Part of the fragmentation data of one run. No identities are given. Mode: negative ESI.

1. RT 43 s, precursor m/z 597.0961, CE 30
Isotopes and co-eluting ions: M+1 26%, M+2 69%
dominant:
92.9278

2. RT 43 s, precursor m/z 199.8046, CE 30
dominant:
80.9650, 136.0071, 162.8388, 164.8358, 199.8045
intermediate:
74.0069, 120.0122
minor:
112.9370

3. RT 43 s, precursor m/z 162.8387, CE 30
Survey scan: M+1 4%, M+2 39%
dominant:
162.8387
minor:
73.0294, 119.0343

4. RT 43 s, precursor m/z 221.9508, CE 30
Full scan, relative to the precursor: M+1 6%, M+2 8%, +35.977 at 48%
dominant:
134.9189, 221.9508
intermediate:
157.9890
minor:
112.0013

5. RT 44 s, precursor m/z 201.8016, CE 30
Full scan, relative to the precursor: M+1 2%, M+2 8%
dominant:
164.8358, 201.8016
intermediate:
80.9651, 82.9609, 136.0071, 138.0024, 166.8329
minor:
74.0068, 76.0027, 114.9330, 120.0124, 121.0155, 122.0078, 137.0106

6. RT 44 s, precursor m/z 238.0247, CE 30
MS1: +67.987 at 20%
dominant:
180.0662
intermediate:
238.0247
minor:
150.8927, 163.0403, 202.0471

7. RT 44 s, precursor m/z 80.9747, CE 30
dominant:
80.9747
intermediate:
44.9981

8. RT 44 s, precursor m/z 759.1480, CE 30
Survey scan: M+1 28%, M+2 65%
dominant:
92.9277

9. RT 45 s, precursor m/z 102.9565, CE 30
dominant:
59.0137
intermediate:
44.9982, 102.9566

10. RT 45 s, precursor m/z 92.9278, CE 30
dominant:
92.9278
minor:
92.9481

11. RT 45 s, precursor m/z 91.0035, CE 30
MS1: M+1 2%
dominant:
44.9981

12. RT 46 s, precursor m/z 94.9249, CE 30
dominant:
94.9249
minor:
94.9807, 95.0250

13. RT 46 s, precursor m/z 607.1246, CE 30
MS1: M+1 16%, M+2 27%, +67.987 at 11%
dominant:
102.9566
intermediate:
503.1599
minor:
103.0035, 179.0554, 561.1224

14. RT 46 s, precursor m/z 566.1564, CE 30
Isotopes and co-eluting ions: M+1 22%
dominant:
61.9882

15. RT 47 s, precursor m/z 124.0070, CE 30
dominant:
124.0071
minor:
79.9573

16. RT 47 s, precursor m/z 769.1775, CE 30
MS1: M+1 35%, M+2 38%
dominant:
102.9565, 665.2129
intermediate:
179.0557, 341.1086, 383.1176, 441.0753, 485.1504
minor:
89.0243, 103.0038, 443.1402, 666.2115, 687.1956, 701.1891, 723.1743

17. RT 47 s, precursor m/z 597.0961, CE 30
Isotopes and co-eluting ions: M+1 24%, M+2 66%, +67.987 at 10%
dominant:
92.9278

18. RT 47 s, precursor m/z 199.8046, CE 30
dominant:
74.0069, 80.9650, 136.0071
intermediate:
112.9371, 120.0122, 162.8387, 164.8359, 199.8046

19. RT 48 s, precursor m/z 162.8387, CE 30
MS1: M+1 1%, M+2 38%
dominant:
162.8387
minor:
89.0243, 94.9248, 104.0350, 119.0347

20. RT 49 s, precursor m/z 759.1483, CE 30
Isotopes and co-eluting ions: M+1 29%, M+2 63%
dominant:
92.9278

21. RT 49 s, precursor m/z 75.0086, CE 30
dominant:
75.0086
minor:
72.9930

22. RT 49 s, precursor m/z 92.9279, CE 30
dominant:
92.9278
minor:
44.9982, 47.0023, 68.9052

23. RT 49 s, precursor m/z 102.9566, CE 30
dominant:
59.0137
intermediate:
102.9566
minor:
44.9982, 57.0347, 74.0248

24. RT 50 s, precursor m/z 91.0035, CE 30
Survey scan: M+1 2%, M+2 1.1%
dominant:
44.9981

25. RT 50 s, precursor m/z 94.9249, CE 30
dominant:
94.9249
minor:
94.9804, 94.9949, 95.0248

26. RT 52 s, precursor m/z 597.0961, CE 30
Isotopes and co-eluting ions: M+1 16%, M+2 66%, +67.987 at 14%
dominant:
92.9278

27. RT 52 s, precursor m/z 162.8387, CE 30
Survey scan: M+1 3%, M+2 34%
dominant:
162.8386
minor:
119.0499

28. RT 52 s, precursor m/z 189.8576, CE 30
dominant:
143.8648
intermediate:
61.9882, 102.9484, 189.8578
minor:
127.8701, 132.0301, 146.9384, 161.8754

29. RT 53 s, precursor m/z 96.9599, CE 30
dominant:
96.9599
minor:
40.9639, 78.9589

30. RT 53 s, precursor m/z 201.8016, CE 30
dominant:
164.8358, 201.8017
intermediate:
80.9650, 136.0072, 138.0029, 166.8331
minor:
57.9140, 74.0071, 76.0029, 82.9607, 86.0245, 120.0123, 121.0153, 127.8707

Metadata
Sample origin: Mus musculus
Mass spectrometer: Thermo Orbitrap Exploris 120
Strain: C57BL/6J
Extract: 80% methanol-water
Treatment: sodium fluoride (gavage)
Dose: 12 mg/kg
Material: ileal contents
Time: 8 weeks
Study: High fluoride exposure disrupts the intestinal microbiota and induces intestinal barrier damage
